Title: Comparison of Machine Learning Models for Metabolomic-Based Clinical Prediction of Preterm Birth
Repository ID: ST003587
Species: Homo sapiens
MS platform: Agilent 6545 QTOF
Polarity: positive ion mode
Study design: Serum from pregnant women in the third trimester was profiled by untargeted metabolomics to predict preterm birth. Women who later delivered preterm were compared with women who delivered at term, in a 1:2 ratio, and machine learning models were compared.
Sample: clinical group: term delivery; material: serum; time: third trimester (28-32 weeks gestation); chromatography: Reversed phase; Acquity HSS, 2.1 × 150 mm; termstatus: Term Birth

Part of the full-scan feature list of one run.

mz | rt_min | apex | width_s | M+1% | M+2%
359.182 | 7.51 | 7.1e2 | 7 | - | -
293.171 | 7.52 | 2.1e3 | 8 | - | -
243.158 | 7.52 | 1.8e3 | 3 | - | -
295.187 | 7.52 | 1.2e3 | 4 | - | -
261.169 | 7.52 | 1.1e3 | 4 | - | -
217.120 | 7.52 | 7.6e2 | 5 | - | -
229.142 | 7.52 | 6.6e2 | 4 | - | -
211.130 | 7.53 | 2.0e3 | 4 | - | -
163.112 | 7.53 | 1.8e3 | 3 | - | -
247.129 | 7.53 | 1.6e3 | 4 | - | -
311.146 | 7.53 | 1.3e3 | 6 | - | -
403.229 | 7.53 | 6.9e2 | 8 | - | -
528.318 | 7.54 | 1.6e3 | 9 | - | -
550.331 | 7.54 | 1.2e3 | 10 | - | -
233.105 | 7.54 | 4.0e3 | 3 | 12 | -
462.278 | 7.55 | 2.5e3 | 10 | 50 | -
506.305 | 7.55 | 1.7e3 | 10 | 52 | -
725.463 | 7.55 | 1.0e3 | 9 | - | -
572.344 | 7.55 | 8.8e2 | 10 | 62 | -
272.257 | 7.55 | 7.5e2 | 4 | - | -
594.357 | 7.55 | 7.4e2 | 8 | - | -
206.151 | 7.56 | 7.6e2 | 4 | - | -
769.489 | 7.56 | 7.2e2 | 11 | - | -
440.265 | 7.57 | 2.3e3 | 9 | 49 | -
418.252 | 7.57 | 2.3e3 | 9 | 42 | -
367.210 | 7.57 | 1.6e3 | 4 | 25 | -
484.292 | 7.57 | 2.2e3 | 9 | 51 | -
309.144 | 7.57 | 2.0e3 | 5 | 18 | -
681.437 | 7.57 | 1.2e3 | 9 | - | -
528.819 | 7.57 | 8.0e2 | 9 | - | -
410.289 | 7.57 | 7.6e2 | 3 | - | -
393.187 | 7.58 | 2.6e3 | 4 | - | -
396.239 | 7.58 | 1.9e3 | 9 | - | -
374.226 | 7.58 | 1.1e3 | 10 | 49 | -
451.228 | 7.58 | 1.0e3 | 4 | - | -
212.088 | 7.58 | 8.3e2 | 4 | - | -
550.832 | 7.58 | 7.2e2 | 7 | - | -
219.135 | 7.58 | 1.1e3 | 12 | - | -
329.156 | 7.58 | 9.0e2 | 5 | - | -
302.213 | 7.59 | 3.6e3 | 3 | 18 | -
637.411 | 7.59 | 1.1e3 | 9 | 34 | -
396.741 | 7.59 | 9.7e2 | 8 | - | -
593.385 | 7.60 | 7.5e2 | 8 | - | -
239.125 | 7.61 | 3.4e3 | 4 | 12 | -
199.132 | 7.61 | 1.1e3 | 3 | - | -
405.250 | 7.61 | 1.0e3 | 3 | - | -
136.059 | 7.61 | 9.0e2 | 5 | - | -
239.161 | 7.61 | 8.5e2 | 4 | - | -
139.111 | 7.61 | 6.3e2 | 9 | - | -
261.146 | 7.62 | 1.3e3 | 16 | - | -
148.562 | 7.62 | 1.3e3 | 4 | - | -
91.054 | 7.62 | 7.2e2 | 4 | - | -
289.176 | 7.63 | 1.8e3 | 4 | - | -
281.135 | 7.64 | 1.8e3 | 6 | 16 | -
391.207 | 7.64 | 9.5e2 | 4 | - | -
185.153 | 7.64 | 8.5e2 | 4 | - | -
335.182 | 7.65 | 3.0e3 | 4 | 22 | -
367.172 | 7.65 | 1.7e3 | 5 | 19 | -
172.169 | 7.65 | 1.5e3 | 4 | - | -
213.095 | 7.65 | 9.2e2 | 5 | - | -
288.288 | 7.65 | 7.1e2 | 3 | - | -
447.255 | 7.65 | 6.3e2 | 17 | - | -
89.507 | 7.66 | 2.3e3 | 98 | - | -
279.119 | 7.66 | 7.2e2 | 4 | - | -
244.263 | 7.67 | 2.3e3 | 4 | 19 | -
286.143 | 7.67 | 2.2e3 | 4 | 23 | -
98.096 | 7.68 | 2.2e3 | 3 | - | -
101.950 | 7.68 | 1.8e3 | 121 | - | -
249.109 | 7.68 | 1.2e3 | 4 | - | -
349.161 | 7.68 | 7.6e2 | 8 | - | -
307.150 | 7.69 | 2.5e3 | 4 | 18 | -
277.140 | 7.69 | 2.4e3 | 5 | 16 | -
295.187 | 7.69 | 8.3e2 | 4 | - | -
267.156 | 7.70 | 1.2e3 | 6 | - | -
203.104 | 7.70 | 1.8e3 | 4 | - | -
315.215 | 7.70 | 1.6e3 | 7 | - | -
285.168 | 7.70 | 1.3e3 | 4 | - | -
289.140 | 7.71 | 2.5e3 | 4 | 17 | -
206.117 | 7.71 | 2.1e3 | 3 | - | -
181.122 | 7.71 | 1.1e3 | 5 | - | -
241.177 | 7.71 | 1.2e3 | 3 | - | -
198.185 | 7.71 | 7.3e2 | 4 | - | -
288.645 | 7.71 | 6.6e2 | 7 | - | -
353.156 | 7.71 | 6.2e2 | 4 | - | -
285.256 | 7.72 | 4.0e3 | 4 | 24 | -
519.291 | 7.72 | 1.1e3 | 4 | - | -
343.294 | 7.72 | 7.3e2 | 3 | - | -
411.197 | 7.72 | 6.4e2 | 3 | - | -
268.188 | 7.73 | 2.4e3 | 9 | - | -
253.140 | 7.73 | 2.2e3 | 5 | - | -
279.156 | 7.73 | 3.6e3 | 5 | 18 | -
231.062 | 7.73 | 2.5e3 | 4 | - | -
395.202 | 7.73 | 1.6e3 | 5 | 26 | -
297.130 | 7.73 | 1.5e3 | 4 | - | -
163.038 | 7.73 | 9.2e2 | 4 | - | -
237.145 | 7.74 | 1.5e3 | 10 | - | -
453.207 | 7.74 | 7.5e2 | 3 | - | -
423.197 | 7.75 | 3.6e3 | 5 | 19 | -
271.189 | 7.75 | 2.7e3 | 3 | - | -
289.200 | 7.75 | 2.5e3 | 4 | 18 | -
397.181 | 7.75 | 1.3e3 | 6 | - | -
355.171 | 7.75 | 7.6e2 | 7 | - | -
304.283 | 7.75 | 2.4e3 | 3 | 15 | -
333.165 | 7.75 | 1.1e3 | 6 | - | -
184.590 | 7.75 | 1.0e3 | 4 | - | -
164.077 | 7.75 | 8.2e2 | 4 | - | -
122.964 | 7.75 | 6.9e2 | 72 | - | -
208.134 | 7.76 | 2.1e3 | 4 | - | -
329.194 | 7.76 | 1.4e3 | 3 | - | -
204.588 | 7.76 | 6.9e2 | 3 | - | -
429.247 | 7.76 | 6.5e2 | 3 | - | -
180.102 | 7.77 | 1.0e3 | 4 | - | -
302.268 | 7.77 | 2.0e3 | 5 | 29 | -
441.208 | 7.77 | 1.6e3 | 4 | 20 | -
347.145 | 7.78 | 8.4e2 | 4 | - | -
363.213 | 7.79 | 1.3e3 | 4 | 26 | -
255.167 | 7.79 | 2.0e3 | 4 | - | -
316.187 | 7.79 | 8.2e2 | 4 | - | -
68.993 | 7.80 | 1.9e3 | 61 | - | -
132.003 | 7.81 | 2.5e3 | 87 | - | -
172.169 | 7.81 | 2.2e3 | 4 | 12 | -
485.234 | 7.81 | 7.4e2 | 6 | - | -
283.151 | 7.82 | 2.1e3 | 4 | 15 | -
394.218 | 7.82 | 8.5e2 | 7 | - | -
242.283 | 7.82 | 7.8e2 | 4 | - | -
347.218 | 7.82 | 6.3e2 | 12 | - | -
281.171 | 7.83 | 2.0e3 | 12 | - | -
313.162 | 7.83 | 1.4e3 | 4 | - | -
244.262 | 7.84 | 3.2e3 | 4 | 16 | -
369.225 | 7.84 | 1.2e3 | 8 | - | -
361.196 | 7.84 | 6.9e2 | 12 | - | -
405.187 | 7.84 | 2.8e3 | 3 | 20 | -
601.364 | 7.84 | 8.7e2 | 11 | - | -
313.196 | 7.84 | 6.9e2 | 4 | - | -
180.136 | 7.85 | 2.9e3 | 4 | - | -
391.208 | 7.85 | 2.2e3 | 5 | 23 | -
119.067 | 7.85 | 9.1e2 | 4 | - | -
139.580 | 7.85 | 6.4e2 | 4 | - | -
241.083 | 7.85 | 7.8e2 | 4 | - | -
214.252 | 7.85 | 6.4e2 | 7 | - | -
253.176 | 7.86 | 4.0e3 | 4 | 11 | -
393.187 | 7.86 | 2.4e3 | 4 | 22 | -
359.181 | 7.86 | 9.8e2 | 8 | - | -
623.389 | 7.86 | 1.0e3 | 10 | - | -
351.214 | 7.86 | 7.8e2 | 5 | - | -
251.124 | 7.87 | 2.1e3 | 5 | 13 | -
247.166 | 7.87 | 1.7e3 | 4 | - | -
250.114 | 7.87 | 1.7e3 | 9 | 30 | -
209.115 | 7.87 | 1.2e3 | 10 | - | -
304.283 | 7.87 | 1.9e3 | 4 | - | -
200.164 | 7.87 | 1.5e3 | 4 | - | -
535.338 | 7.89 | 2.3e3 | 12 | 23 | -
337.161 | 7.89 | 1.9e3 | 4 | 17 | -
579.363 | 7.89 | 1.5e3 | 11 | 30 | -
377.191 | 7.89 | 1.2e3 | 5 | - | -
411.197 | 7.89 | 1.1e3 | 5 | 22 | -
61.007 | 7.89 | 8.0e2 | 55 | - | -
403.265 | 7.89 | 5.1e3 | 10 | 18 | -
491.314 | 7.89 | 3.5e3 | 10 | 22 | -
262.177 | 7.89 | 1.1e3 | 4 | - | -
293.134 | 7.89 | 9.2e2 | 6 | - | -
557.338 | 7.90 | 1.4e3 | 10 | 56 | -
223.063 | 7.90 | 8.4e2 | 4 | - | -
579.853 | 7.90 | 6.9e2 | 10 | - | -
447.289 | 7.90 | 4.7e3 | 10 | - | -
469.788 | 7.90 | 9.5e2 | 11 | - | -
535.827 | 7.90 | 8.9e2 | 11 | - | -
409.182 | 7.90 | 6.4e2 | 9 | - | -
359.239 | 7.91 | 2.5e3 | 9 | - | -
513.312 | 7.91 | 2.1e3 | 10 | 49 | -
344.182 | 7.91 | 1.5e3 | 4 | - | -
322.200 | 7.92 | 5.0e3 | 3 | 17 | -
469.286 | 7.92 | 2.3e3 | 11 | - | -
295.150 | 7.92 | 2.2e3 | 4 | 13 | -
448.296 | 7.92 | 9.2e2 | 14 | - | -
491.801 | 7.93 | 1.0e3 | 10 | - | -
315.213 | 7.94 | 2.4e3 | 5 | 16 | -
309.166 | 7.95 | 2.4e3 | 4 | 17 | -
235.130 | 7.95 | 1.6e3 | 13 | - | -
633.253 | 7.95 | 1.0e3 | 4 | 44 | -
267.520 | 7.95 | 6.7e2 | 2 | - | -
302.268 | 7.96 | 4.5e3 | 4 | 17 | -
219.047 | 7.96 | 4.1e3 | 5 | 12 | -
328.150 | 7.96 | 2.5e3 | 3 | 20 | -
150.513 | 7.96 | 2.0e3 | 4 | 16 | -
158.519 | 7.96 | 1.9e3 | 5 | 33 | -
319.989 | 7.96 | 1.1e3 | 4 | - | -
236.073 | 7.96 | 1.0e3 | 5 | - | -
239.020 | 7.96 | 8.8e2 | 3 | - | -
151.511 | 7.96 | 8.4e2 | 3 | - | -
125.005 | 7.96 | 8.3e2 | 5 | - | -
275.020 | 7.96 | 6.2e2 | 3 | - | -
150.016 | 7.96 | 5.1e3 | 5 | - | -
347.039 | 7.96 | 3.7e3 | 2 | 39 | -
179.014 | 7.96 | 3.2e3 | 4 | 33 | -
178.013 | 7.96 | 2.8e3 | 4 | 25 | -
162.038 | 7.96 | 1.4e3 | 5 | 35 | -
447.774 | 7.96 | 1.1e3 | 8 | - | -
175.024 | 7.96 | 6.9e2 | 5 | - | -
266.519 | 7.96 | 6.5e2 | 3 | - | -
309.016 | 7.96 | 6.2e2 | 4 | - | -
180.963 | 7.97 | 3.3e3 | 4 | - | -
129.001 | 7.97 | 2.5e3 | 4 | - | -
413.135 | 7.97 | 2.3e3 | 8 | 17 | -
180.012 | 7.97 | 1.4e3 | 4 | - | -
459.068 | 7.97 | 1.2e3 | 4 | 33 | -
171.026 | 7.97 | 1.1e3 | 5 | - | -
259.533 | 7.97 | 1.0e3 | 3 | - | -
249.109 | 7.97 | 8.7e2 | 6 | - | -
410.213 | 7.97 | 6.5e2 | 5 | - | -
423.177 | 7.98 | 1.2e3 | 3 | - | -
367.210 | 7.98 | 4.9e3 | 4 | 18 | -
250.060 | 7.98 | 2.2e3 | 3 | - | -
321.107 | 7.98 | 1.7e3 | 3 | 32 | -
379.207 | 7.98 | 1.4e3 | 5 | 27 | -
289.176 | 7.98 | 1.0e3 | 5 | - | -
225.196 | 7.98 | 7.9e2 | 4 | - | -
298.200 | 7.98 | 7.7e2 | 3 | - | -
469.172 | 7.98 | 6.9e2 | 4 | - | -
292.188 | 7.98 | 6.2e2 | 4 | - | -
286.273 | 7.99 | 2.2e3 | 4 | 18 | -
791.416 | 7.99 | 1.8e3 | 2 | 27 | -
402.247 | 7.99 | 1.5e3 | 4 | - | -
265.118 | 7.99 | 9.1e2 | 2 | - | -
325.161 | 7.99 | 7.2e2 | 11 | - | -
301.251 | 8.00 | 8.8e2 | 3 | - | -
172.169 | 8.00 | 3.4e3 | 4 | 12 | -
212.088 | 8.00 | 2.7e3 | 5 | 23 | -
439.228 | 8.01 | 7.1e2 | 3 | - | -
425.761 | 8.01 | 6.8e2 | 12 | - | -
425.212 | 8.01 | 7.8e2 | 5 | - | -
249.205 | 8.01 | 6.8e2 | 4 | - | -
294.203 | 8.02 | 1.1e3 | 3 | - | -
379.171 | 8.02 | 1.0e3 | 7 | - | -
205.120 | 8.02 | 1.1e3 | 4 | - | -
249.145 | 8.03 | 3.5e3 | 10 | 18 | -
425.260 | 8.03 | 1.6e3 | 11 | - | -
147.030 | 8.03 | 1.1e3 | 132 | - | -
343.186 | 8.03 | 9.9e2 | 50 | - | -
241.169 | 8.03 | 7.4e2 | 4 | - | -
265.104 | 8.05 | 3.1e3 | 4 | 12 | -
96.960 | 8.05 | 1.1e3 | 128 | - | -
251.161 | 8.05 | 8.7e2 | 9 | - | -
369.187 | 8.06 | 1.1e3 | 5 | - | -
247.129 | 8.06 | 2.7e3 | 4 | 14 | -
225.148 | 8.07 | 1.3e3 | 4 | - | -
125.986 | 8.08 | 3.5e3 | 131 | - | -
332.182 | 8.08 | 2.6e3 | 4 | - | -
223.130 | 8.08 | 1.1e3 | 4 | - | -
289.140 | 8.08 | 2.8e3 | 4 | 14 | -
275.184 | 8.08 | 8.0e2 | 4 | - | -
353.192 | 8.09 | 2.6e3 | 6 | 17 | -
261.109 | 8.09 | 2.0e3 | 4 | 14 | -
81.520 | 8.09 | 6.5e2 | 15 | - | -
209.153 | 8.10 | 1.4e3 | 4 | - | -
307.187 | 8.11 | 3.6e3 | 4 | 21 | -
311.182 | 8.11 | 1.9e3 | 5 | 18 | -
385.221 | 8.12 | 2.6e3 | 4 | 20 | -
349.161 | 8.12 | 2.0e3 | 4 | 17 | -
232.601 | 8.12 | 8.1e2 | 3 | - | -
212.088 | 8.12 | 2.8e3 | 4 | 24 | -
178.122 | 8.12 | 2.0e3 | 4 | - | -
425.213 | 8.13 | 1.4e3 | 4 | - | -
402.247 | 8.13 | 9.5e2 | 4 | - | -
417.244 | 8.13 | 7.2e2 | 7 | - | -
199.169 | 8.13 | 1.1e3 | 4 | - | -
330.166 | 8.14 | 1.6e3 | 5 | - | -
281.135 | 8.14 | 9.1e2 | 7 | - | -
435.233 | 8.14 | 6.3e2 | 4 | - | -
267.119 | 8.14 | 1.5e3 | 5 | - | -
265.104 | 8.15 | 4.9e3 | 4 | 12 | -
286.273 | 8.15 | 2.7e3 | 4 | 15 | -
347.218 | 8.15 | 1.4e3 | 4 | - | -
156.578 | 8.16 | 1.2e3 | 4 | - | -
233.114 | 8.17 | 2.6e3 | 4 | 12 | -
84.960 | 8.17 | 2.3e3 | 119 | - | -
337.160 | 8.18 | 8.5e2 | 6 | - | -
157.083 | 8.18 | 1.2e3 | 103 | - | -
307.150 | 8.18 | 8.5e2 | 11 | - | -
630.386 | 8.18 | 7.5e2 | 10 | - | -
231.135 | 8.18 | 6.4e2 | 4 | - | -
393.187 | 8.19 | 1.7e3 | 3 | 23 | -
302.304 | 8.19 | 1.7e3 | 4 | 23 | -
257.070 | 8.19 | 6.9e2 | 4 | - | -
472.301 | 8.21 | 5.0e3 | 3 | 24 | -
450.320 | 8.21 | 2.6e3 | 3 | 26 | -
379.208 | 8.21 | 2.4e3 | 4 | 19 | -
414.298 | 8.21 | 2.3e3 | 3 | 29 | -
432.309 | 8.21 | 1.8e3 | 3 | 32 | -
347.265 | 8.21 | 1.7e3 | 3 | 20 | -
265.147 | 8.21 | 1.4e3 | 3 | 29 | -
244.637 | 8.21 | 1.2e3 | 4 | 32 | -
586.359 | 8.21 | 1.1e3 | 11 | - | -
285.064 | 8.21 | 9.9e2 | 4 | - | -
264.164 | 8.21 | 9.6e2 | 6 | - | -
219.135 | 8.21 | 8.7e2 | 10 | - | -
373.218 | 8.21 | 8.1e2 | 4 | - | -
325.283 | 8.21 | 7.7e2 | 4 | - | -
179.143 | 8.21 | 7.2e2 | 4 | - | -
395.202 | 8.22 | 7.0e2 | 5 | - | -
439.192 | 8.22 | 2.0e3 | 3 | 20 | -
330.244 | 8.22 | 7.8e2 | 3 | - | -
421.181 | 8.23 | 9.9e2 | 4 | - | -
327.191 | 8.23 | 8.2e2 | 7 | - | -
299.147 | 8.23 | 1.3e3 | 5 | - | -
608.372 | 8.23 | 8.8e2 | 10 | 70 | -
322.200 | 8.23 | 7.3e2 | 3 | - | -
240.120 | 8.24 | 2.7e3 | 5 | 16 | -
255.098 | 8.24 | 1.8e3 | 4 | - | -
233.151 | 8.24 | 4.1e3 | 5 | 13 | -
215.104 | 8.24 | 1.3e3 | 3 | - | -
309.130 | 8.24 | 9.6e2 | 4 | - | -
343.207 | 8.24 | 8.4e2 | 6 | - | -
253.140 | 8.25 | 2.9e3 | 4 | 13 | -
586.861 | 8.25 | 7.4e2 | 11 | - | -
396.239 | 8.25 | 7.0e2 | 13 | - | -
275.122 | 8.26 | 1.8e3 | 4 | - | -
213.148 | 8.26 | 1.6e3 | 4 | - | -
313.199 | 8.26 | 9.0e2 | 4 | - | -
153.127 | 8.26 | 6.4e2 | 4 | - | -
248.161 | 8.26 | 1.6e3 | 4 | - | -
155.570 | 8.26 | 1.4e3 | 4 | 23 | -
564.346 | 8.26 | 1.2e3 | 10 | 75 | -
196.591 | 8.26 | 9.9e2 | 4 | - | -
425.134 | 8.27 | 1.4e3 | 4 | - | -
316.187 | 8.27 | 7.3e2 | 4 | - | -
418.252 | 8.27 | 7.0e2 | 13 | - | -
387.178 | 8.27 | 2.4e3 | 4 | 21 | -
404.205 | 8.27 | 1.6e3 | 4 | - | -
405.187 | 8.28 | 4.0e3 | 5 | 19 | -
189.090 | 8.28 | 1.8e3 | 4 | - | -
185.153 | 8.28 | 6.2e2 | 7 | - | -
207.135 | 8.28 | 2.2e3 | 5 | 13 | -
291.205 | 8.28 | 1.2e3 | 4 | 21 | -
262.177 | 8.29 | 8.6e2 | 3 | - | -
323.182 | 8.30 | 1.1e3 | 6 | - | -
303.215 | 8.31 | 2.8e3 | 4 | 16 | -
542.333 | 8.31 | 1.4e3 | 11 | 66 | -
347.181 | 8.31 | 1.2e3 | 12 | - | -
359.181 | 8.31 | 1.0e3 | 18 | - | -
439.228 | 8.31 | 7.8e2 | 4 | - | -
285.205 | 8.31 | 3.2e3 | 3 | 16 | -
520.320 | 8.31 | 1.5e3 | 10 | - | -
259.129 | 8.31 | 8.5e2 | 8 | - | -
191.598 | 8.32 | 1.2e3 | 4 | - | -
171.085 | 8.32 | 9.7e2 | 4 | - | -
379.171 | 8.32 | 1.9e3 | 5 | - | -
365.192 | 8.32 | 7.9e2 | 6 | - | -
295.150 | 8.33 | 8.8e2 | 12 | - | -
520.821 | 8.33 | 8.6e2 | 10 | 48 | -
329.207 | 8.33 | 7.8e2 | 8 | - | -
341.169 | 8.33 | 8.9e2 | 7 | - | -
241.141 | 8.33 | 6.4e2 | 4 | - | -
105.561 | 8.34 | 1.2e3 | 4 | - | -
681.437 | 8.34 | 1.1e3 | 12 | 33 | -
280.189 | 8.34 | 1.0e3 | 6 | - | -
160.956 | 8.34 | 8.2e2 | 87 | - | -
498.307 | 8.34 | 1.6e3 | 9 | 54 | -
126.075 | 8.34 | 1.5e3 | 4 | - | -
220.166 | 8.34 | 9.4e2 | 4 | - | -
374.225 | 8.35 | 7.6e2 | 12 | 44 | -
307.114 | 8.35 | 1.9e3 | 3 | - | -
186.956 | 8.35 | 1.4e3 | 130 | - | -
476.294 | 8.36 | 1.4e3 | 9 | 51 | -
251.088 | 8.36 | 8.4e2 | 4 | - | -
393.187 | 8.37 | 2.6e3 | 5 | - | -
235.130 | 8.37 | 7.7e2 | 5 | - | -
254.120 | 8.38 | 2.4e3 | 4 | 19 | -
637.410 | 8.38 | 1.6e3 | 13 | - | -
195.583 | 8.38 | 7.1e2 | 5 | - | -
255.156 | 8.38 | 4.6e3 | 3 | 12 | -
311.145 | 8.38 | 3.1e3 | 7 | 16 | -
593.385 | 8.38 | 2.4e3 | 12 | 31 | -
279.192 | 8.38 | 1.8e3 | 6 | - | -
204.091 | 8.39 | 5.0e3 | 4 | 22 | -
351.215 | 8.39 | 4.9e3 | 3 | 21 | -
291.155 | 8.39 | 1.2e3 | 5 | 21 | -
225.148 | 8.39 | 6.7e2 | 5 | - | -
759.427 | 8.39 | 4.6e3 | 2 | 35 | 10
333.166 | 8.39 | 4.4e3 | 3 | 16 | -
386.252 | 8.39 | 4.2e3 | 3 | 20 | -
407.202 | 8.39 | 2.7e3 | 9 | 22 | -
251.162 | 8.39 | 1.9e3 | 4 | - | -
452.187 | 8.39 | 1.3e3 | 3 | - | -
224.603 | 8.39 | 1.2e3 | 4 | 31 | -
341.119 | 8.39 | 1.1e3 | 4 | - | -
449.213 | 8.39 | 1.0e3 | 3 | - | -
453.180 | 8.39 | 8.0e2 | 4 | - | -
476.184 | 8.39 | 7.8e2 | 4 | - | -
221.116 | 8.39 | 7.4e2 | 4 | - | -
275.161 | 8.40 | 2.3e3 | 16 | 20 | -
265.150 | 8.40 | 1.8e3 | 4 | 28 | -
235.632 | 8.40 | 8.5e2 | 3 | 40 | -
414.299 | 8.40 | 5.0e3 | 3 | 25 | -
432.309 | 8.40 | 2.8e3 | 3 | 27 | -
244.637 | 8.40 | 2.1e3 | 3 | - | -
488.267 | 8.40 | 1.1e3 | 4 | 35 | -
212.585 | 8.40 | 7.4e2 | 4 | - | -
454.281 | 8.41 | 1.1e3 | 12 | 48 | -
494.283 | 8.41 | 9.4e2 | 4 | 35 | -
